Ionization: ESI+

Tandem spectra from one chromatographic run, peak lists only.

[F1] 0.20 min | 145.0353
<masses>56.9654 62.9297 71.0495 84.9599 85.9633 97.0077 98.0601 98.0967 99.0441 100.0760 100.1121 102.9704 104.0088 118.0654 118.9679 120.9810 121.9663 122.0194 125.9867 127.0390 135.0081 138.9916 145.0354</masses>
<heights>27 13 29 1000 27 46 22 12 93 11 21 263 11 13 11 136 76 561 11 22 13 17 10</heights>

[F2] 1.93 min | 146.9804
<masses>64.9277 72.0811 83.0131 84.0808 84.9598 86.9560 88.9529 92.0184 97.0074 100.0214 102.9703 105.9540 106.9633 118.0651 121.9663 122.0191 122.0274 123.0227 123.9645 124.0150 128.9714 130.0084 130.0867 142.0258 146.9812</masses>
<heights>152 14 11 78 55 14 76 15 50 16 11 100 15 24 18 62 12 36 1000 365 18 10 20 39 54</heights>

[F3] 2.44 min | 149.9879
<masses>56.0500 61.0112 67.9354 77.9991 83.0588 86.0068 87.0042 96.0094 98.0146 104.0529 105.0334 109.0763 110.0199 113.9638 121.0284 126.9721 128.0195 128.0548 129.9790 131.9741 133.0321 140.9507 144.9830</masses>
<heights>113 23 101 78 19 140 1000 132 25 97 88 22 151 387 39 160 29 20 32 213 83 20 104</heights>

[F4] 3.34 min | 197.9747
<masses>62.9822 88.8717 91.0546 108.1372 129.9876 153.1404 154.8567 162.8152 181.0658</masses>
<heights>1000 59 81 61 979 99 62 66 67</heights>

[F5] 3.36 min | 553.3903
<masses>73.0219 95.0858 132.1705 150.8182 198.7781 198.7965 221.9528 273.1841 280.2648 281.2939 282.2784 283.2816 297.2611 313.1810 553.3906</masses>
<heights>58 69 67 73 65 65 72 75 142 132 256 148 123 1000 374</heights>

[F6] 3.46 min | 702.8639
<masses>90.9768 105.0700 158.9646 226.9521 268.8633 294.9410 358.3124 362.9291 384.3286 401.3534</masses>
<heights>488 155 544 1000 32 52 135 69 64 53</heights>

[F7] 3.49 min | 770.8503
<masses>90.9766 147.0785 158.9644 188.9745 218.9136 226.9517 297.1026 331.0728</masses>
<heights>412 47 633 49 52 1000 60 65</heights>

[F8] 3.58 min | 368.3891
<masses>52.9039 90.9768 130.1593 155.0379 158.9648 312.3255 322.8601 368.3893</masses>
<heights>19 331 121 21 95 28 24 1000</heights>

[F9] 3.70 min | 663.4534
<masses>57.0705 81.9255 142.1229 155.0621 223.1344 299.1181 327.0773 346.1519 383.1408 439.2022 441.6835 495.2668 496.2647 539.4686 551.3289 601.3005 607.3944</masses>
<heights>114 56 58 59 64 62 268 57 357 607 84 1000 74 66 374 59 93</heights>

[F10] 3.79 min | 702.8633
<masses>71.0859 90.9768 158.9642 226.9519 362.9273 449.1946 517.5887</masses>
<heights>31 539 602 1000 161 36 36</heights>

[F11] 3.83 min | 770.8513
<masses>51.0532 72.9712 73.1036 90.9768 158.9643 226.9520 358.7272 362.9249 430.9141 487.3192</masses>
<heights>43 45 37 408 555 1000 38 98 55 47</heights>

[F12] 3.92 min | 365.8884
<masses>54.9352 62.9823 90.9770 129.9878 247.2078 322.7429</masses>
<heights>59 242 273 1000 61 59</heights>

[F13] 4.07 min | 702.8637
<masses>50.0178 90.9768 105.0701 158.9644 211.0745 226.9521 362.9251 386.3427 394.1992</masses>
<heights>20 494 99 572 29 1000 189 66 29</heights>

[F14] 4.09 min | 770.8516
<masses>90.9768 158.9646 226.9520 294.9376 362.9288 377.8035 438.8604 673.6378</masses>
<heights>454 531 1000 54 74 56 54 48</heights>

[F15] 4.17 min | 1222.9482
<masses>56.9611 91.0741 223.8120 240.1508 258.0625 314.2157 342.2327 501.1960 559.5155 560.5044 685.4377 1086.0856</masses>
<heights>47 53 57 75 76 56 65 70 137 1000 497 69</heights>

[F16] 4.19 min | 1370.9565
<masses>57.0704 327.0782 383.1413 439.2037 440.2062 492.4028 495.2665 496.2697 551.3289 551.4155 552.3317 607.3917 608.3897 663.4543 664.4592 708.5118</masses>
<heights>128 38 204 496 74 15 1000 118 428 11 73 362 49 568 78 45</heights>

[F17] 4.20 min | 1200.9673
<masses>82.0656 252.2685 264.2686 265.2717 281.2959 282.2779 366.8953 397.2562 415.2789 502.4985 520.5085 858.7568 958.9592 1165.9412</masses>
<heights>21 90 1000 81 20 151 18 19 19 25 170 22 20 24</heights>

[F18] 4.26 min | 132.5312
<masses>62.9295 65.8923 86.0966 88.0044 89.0021 90.0009 90.9768 97.0097 98.0074 99.0064 100.0141 101.0114 103.9552 106.0148 107.0127 111.0208 112.0182 115.9642 116.9722 117.9595 118.9675 121.9663</masses>
<heights>263 20 557 1000 913 40 274 805 675 51 105 33 28 41 40 38 34 289 38 257 48 286</heights>

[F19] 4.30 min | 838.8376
<masses>90.9770 158.9642 159.9323 226.9518 352.9543 362.9270 536.6507 777.1019</masses>
<heights>261 410 56 1000 58 67 59 59</heights>

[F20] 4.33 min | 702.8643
<masses>50.9045 55.8995 58.0045 67.9203 90.9767 106.0338 158.9641 184.1268 226.9519 227.9549 294.9399 362.9272 529.0807 594.7365</masses>
<heights>18 22 19 22 553 23 585 24 1000 26 49 172 29 31</heights>

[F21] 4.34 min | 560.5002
<masses>81.0617 81.9275 246.0933 423.3382 560.5056</masses>
<heights>27 30 32 34 1000</heights>

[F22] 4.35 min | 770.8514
<masses>55.9203 59.0810 75.9014 76.8888 90.9768 120.9055 158.9644 186.9467 226.9301 226.9518 226.9730 362.9279 373.2138 428.6978 446.9277</masses>
<heights>27 27 32 34 404 32 624 38 52 1000 68 201 36 42 39</heights>

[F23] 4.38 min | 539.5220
<masses>56.0500 57.0704 67.0548 81.0701 82.0653 90.9769 95.0858 124.8386 129.9877 175.0153 252.2686 253.2730 256.2646 264.2686 265.2719 282.2773 283.2818 299.3058 366.8069 502.4994</masses>
<heights>13 16 17 18 19 25 12 13 52 29 104 22 15 1000 345 144 124 18 14 20</heights>

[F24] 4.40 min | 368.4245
<masses>50.0471 54.9243 60.0814 90.9768 158.9643 368.4253</masses>
<heights>29 26 38 365 37 1000</heights>

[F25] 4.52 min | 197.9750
<masses>62.9822 90.9764 98.8651 129.9877</masses>
<heights>1000 83 53 814</heights>

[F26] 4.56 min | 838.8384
<masses>59.0495 90.9766 103.8537 136.0322 158.9645 173.1474 226.9517 241.2555 362.9265 393.3012 430.9130 464.2819 698.0101 732.5659 735.6256</masses>
<heights>44 422 41 43 558 41 1000 47 271 48 83 44 54 49 49</heights>

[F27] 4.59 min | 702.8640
<masses>82.1130 90.9768 93.9198 140.9534 158.9643 226.9517 294.9396 362.9283 380.2187</masses>
<heights>17 527 20 20 536 1000 39 188 30</heights>

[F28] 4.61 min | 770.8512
<masses>61.9597 90.9768 153.1516 158.9644 165.1713 226.9518 362.9273 624.7155 648.3997 701.0228 759.5427</masses>
<heights>26 469 31 576 32 1000 131 37 30 36 28</heights>

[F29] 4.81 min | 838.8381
<masses>59.0497 90.9767 158.9642 226.9520 362.9265 430.9170 492.0751</masses>
<heights>41 314 553 1000 165 69 48</heights>

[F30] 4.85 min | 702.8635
<masses>53.9180 77.0127 90.0630 90.9531 90.9768 158.9643 226.9519 348.9327 362.9275 416.3629 522.5895</masses>
<heights>15 18 17 16 541 575 1000 20 119 22 22</heights>

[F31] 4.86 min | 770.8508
<masses>77.0259 90.9767 95.8811 158.9644 215.7753 226.9517 226.9729 362.9263 405.0899 430.9133 578.8968</masses>
<heights>22 437 26 580 27 1000 51 188 29 60 26</heights>

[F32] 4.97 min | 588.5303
<masses>52.0656 87.5579 98.3993 349.4521 357.5304</masses>
<heights>665 761 1000 884 889</heights>

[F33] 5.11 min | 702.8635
<masses>90.9767 158.9643 193.0460 218.2154 226.9519 227.9545 294.9383 362.9269</masses>
<heights>531 501 18 17 1000 30 18 89</heights>

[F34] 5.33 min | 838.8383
<masses>58.8893 90.9766 109.0936 125.8986 158.9646 192.9237 199.0158 204.0840 226.9519 260.9258 362.9272 405.4211 430.9131 683.2945</masses>
<heights>23 400 33 29 459 26 36 28 1000 40 132 38 118 32</heights>

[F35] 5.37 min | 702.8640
<masses>59.0497 90.9767 124.1183 158.9643 190.0883 226.9520 278.3293 278.7039 294.9386 362.9247 601.7449</masses>
<heights>28 543 13 590 15 1000 14 16 32 128 16</heights>

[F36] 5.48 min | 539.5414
<masses>57.0705 90.9770 129.9875 130.9909 224.9975 254.2492 255.2514 265.9621 278.7386 281.2953 282.2755 282.3034 283.2819 284.2851 299.3048 300.3096 301.3113 381.0665 434.3611 495.3021 539.5388</masses>
<heights>14 18 22 11 11 12 16 13 12 225 728 105 1000 165 133 191 23 14 16 13 22</heights>

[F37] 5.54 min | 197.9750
<masses>59.9569 62.9822 90.9767 118.0533 128.9950 129.9876 149.9436</masses>
<heights>38 869 50 51 46 1000 56</heights>

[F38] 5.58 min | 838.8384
<masses>56.9650 90.9766 127.9066 135.1424 158.9641 226.9519 362.9260 390.8345 401.2625 430.9143 436.1216 679.6374</masses>
<heights>27 412 30 33 561 1000 171 34 34 134 35 40</heights>

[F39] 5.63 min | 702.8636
<masses>59.0497 90.9767 117.0912 158.9642 182.9734 219.2592 226.9518 294.9385 362.9263 460.9858 615.3605 646.9903</masses>
<heights>81 478 26 593 13 14 1000 29 115 13 14 14</heights>

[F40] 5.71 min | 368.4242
<masses>52.9132 60.0813 69.9800 90.9767 135.0404 158.9646 190.2302 234.2007 368.4255</masses>
<heights>13 19 16 123 15 25 16 22 1000</heights>
